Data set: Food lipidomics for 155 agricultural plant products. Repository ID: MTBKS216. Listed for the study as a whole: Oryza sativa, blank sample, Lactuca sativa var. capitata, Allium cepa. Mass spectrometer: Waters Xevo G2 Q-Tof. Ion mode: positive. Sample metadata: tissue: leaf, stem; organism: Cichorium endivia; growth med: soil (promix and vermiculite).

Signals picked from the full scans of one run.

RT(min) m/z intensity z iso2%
8.00 190.949 4.6e2 - -
8.01 899.039 5.6e2 2 -
8.01 795.721 3.5e2 - -
8.02 829.705 1.1e3 1 -
8.02 858.748 1.1e3 1 -
8.02 649.688 7.0e2 1 -
8.02 1046.891 5.4e2 - -
8.02 894.544 5.4e2 - -
8.02 718.533 4.3e2 - -
8.02 717.529 3.0e2 - -
8.03 946.826 7.5e2 - -
8.04 631.668 7.3e2 - -
8.04 958.833 7.0e2 - -
8.04 1128.338 3.7e2 - -
8.04 521.520 3.6e2 - -
8.04 671.653 3.1e2 - -
8.05 910.776 4.5e2 - -
8.05 716.517 4.5e2 - -
8.05 114.092 4.2e2 - -
8.05 786.580 3.9e2 - -
8.06 1464.998 3.7e2 - -
8.06 111.092 3.4e2 - -
8.06 279.164 3.4e2 - -
8.06 683.644 9.8e2 - -
8.06 538.452 8.9e2 - -
8.06 149.931 8.6e2 - -
8.06 923.777 7.1e2 - -
8.06 982.859 5.6e2 - -
8.06 873.575 4.9e2 - -
8.06 900.802 4.4e2 - -
8.06 789.750 4.1e2 - -
8.06 784.585 3.4e2 - -
8.06 1008.839 3.2e2 - -
8.06 859.785 3.1e2 - -
8.06 167.033 3.0e2 - -
8.07 756.564 5.0e2 - -
8.07 683.676 4.4e2 - -
8.07 894.562 3.2e2 - -
8.07 780.685 1.2e3 - -
8.07 641.581 8.9e2 - -
